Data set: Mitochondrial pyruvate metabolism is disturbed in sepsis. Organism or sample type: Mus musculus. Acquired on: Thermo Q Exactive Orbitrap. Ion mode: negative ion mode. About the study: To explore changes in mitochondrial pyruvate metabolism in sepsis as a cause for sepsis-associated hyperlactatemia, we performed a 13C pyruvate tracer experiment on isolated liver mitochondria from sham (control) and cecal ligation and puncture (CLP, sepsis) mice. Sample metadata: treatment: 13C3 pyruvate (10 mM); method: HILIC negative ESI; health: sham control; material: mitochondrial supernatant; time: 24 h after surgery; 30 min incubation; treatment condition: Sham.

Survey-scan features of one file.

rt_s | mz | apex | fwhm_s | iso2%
1600 | 629.464 | 1.2e6 | 13 | -
1600 | 398.253 | 6.6e5 | 45 | -
1600 | 259.136 | 6.6e5 | 18 | -
1600 | 384.240 | 6.2e5 | 14 | -
1600 | 350.195 | 4.1e5 | 26 | -
1600 | 401.328 | 3.7e5 | 11 | -
1600 | 268.227 | 3.4e5 | 9 | -
1600 | 386.237 | 3.1e5 | 10 | -
1600 | 373.269 | 1.1e6 | 27 | -
1600 | 595.505 | 5.0e5 | 15 | -
1601 | 702.516 | 5.8e5 | 12 | -
1601 | 480.216 | 5.8e5 | 15 | -
1601 | 255.171 | 3.1e5 | 11 | -
1601 | 355.258 | 4.0e6 | 46 | -
1601 | 350.270 | 5.9e5 | 17 | -
1601 | 156.991 | 3.1e5 | 12 | -
1602 | 306.206 | 5.1e6 | 13 | -
1602 | 222.149 | 1.9e6 | 26 | -
1603 | 131.944 | 2.4e6 | 214 | -
1603 | 132.942 | 6.7e5 | 155 | -
1603 | 209.137 | 4.3e5 | 24 | -
1603 | 436.281 | 3.5e5 | 14 | -
1603 | 328.247 | 3.2e5 | 2 | -
1603 | 223.157 | 3.2e5 | 11 | -
1603 | 132.923 | 3.7e6 | 184 | -
1603 | 340.247 | 3.6e5 | 16 | -
1603 | 508.375 | 3.4e5 | 12 | -
1603 | 115.923 | 3.2e5 | 2 | -
1604 | 267.215 | 7.7e5 | 19 | -
1604 | 576.421 | 5.1e5 | 19 | -
1604 | 359.225 | 5.1e5 | 36 | -
1604 | 343.249 | 3.4e5 | 4 | -
1605 | 251.176 | 3.5e5 | 14 | -
1605 | 266.211 | 4.8e6 | 20 | -
1605 | 409.269 | 1.1e6 | 15 | -
1605 | 201.025 | 4.0e5 | 37 | -
1606 | 358.221 | 2.5e6 | 45 | -
1606 | 380.242 | 5.5e5 | 22 | -
1607 | 357.209 | 5.1e5 | 22 | -
1607 | 377.274 | 3.5e5 | 13 | -
1607 | 99.926 | 3.3e6 | 208 | -
1607 | 200.165 | 1.9e6 | 26 | -
1607 | 343.302 | 9.6e5 | 18 | -
1607 | 260.186 | 8.9e5 | 28 | -
1607 | 423.321 | 6.0e5 | 22 | -
1607 | 374.216 | 4.0e5 | 24 | -
1608 | 171.150 | 3.5e5 | 11 | -
1608 | 441.296 | 3.1e5 | 17 | -
1609 | 117.919 | 1.3e6 | 177 | -
1609 | 394.292 | 5.6e5 | 18 | -
1609 | 352.211 | 5.4e5 | 136 | -
1609 | 130.087 | 3.2e5 | 16 | -
1609 | 224.165 | 8.2e6 | 15 | -
1609 | 326.232 | 8.2e6 | 26 | -
1609 | 342.299 | 4.4e6 | 18 | -
1609 | 295.238 | 1.5e6 | 42 | -
1609 | 317.198 | 1.4e6 | 17 | -
1609 | 334.177 | 6.3e5 | 21 | -
1609 | 373.232 | 5.2e5 | 59 | -
1609 | 525.354 | 5.1e5 | 28 | -
1609 | 211.181 | 4.0e5 | 14 | -
1609 | 98.025 | 3.2e5 | 8 | -
1609 | 371.290 | 3.1e5 | 7 | -
1609 | 367.222 | 3.1e5 | 3 | -
1610 | 302.188 | 6.7e5 | 22 | -
1610 | 319.195 | 4.5e5 | 17 | -
1610 | 511.375 | 3.9e5 | 10 | -
1610 | 335.232 | 3.7e5 | 14 | -
1610 | 331.222 | 3.1e5 | 19 | -
1611 | 379.222 | 5.5e5 | 24 | -
1611 | 219.142 | 4.5e5 | 335 | -
1611 | 159.066 | 3.4e5 | 30 | -
1611 | 193.123 | 3.0e5 | 9 | -
1612 | 356.206 | 2.4e6 | 18 | -
1612 | 271.202 | 4.9e5 | 19 | -
1612 | 355.294 | 4.2e5 | 39 | -
1612 | 439.280 | 4.0e5 | 136 | -
1612 | 241.163 | 3.0e5 | 12 | -
1612 | 313.212 | 1.9e6 | 26 | -
1612 | 292.154 | 3.5e5 | 21 | -
1612 | 371.245 | 3.4e5 | 15 | -
1612 | 411.249 | 3.1e5 | 15 | -
1613 | 357.274 | 1.2e6 | 22 | -
1613 | 213.149 | 3.5e5 | 17 | -
1613 | 234.975 | 3.3e5 | 21 | -
1613 | 324.216 | 1.3e6 | 48 | -
1613 | 439.353 | 9.2e5 | 46 | -
1613 | 425.264 | 4.5e5 | 159 | -
1613 | 397.233 | 3.2e5 | 13 | -
1613 | 433.270 | 3.1e5 | 6 | -
1613 | 351.235 | 3.1e5 | 11 | -
1614 | 249.149 | 3.5e5 | 13 | -
1614 | 428.312 | 3.1e5 | 11 | -
1614 | 385.232 | 3.0e5 | 12 | -
1615 | 125.097 | 1.6e6 | 24 | -
1615 | 263.164 | 3.7e5 | 15 | -
1615 | 241.155 | 3.3e5 | 17 | -
1615 | 372.237 | 1.6e6 | 21 | -
1615 | 314.215 | 3.6e5 | 15 | -
1615 | 219.050 | 3.0e5 | 7 | -
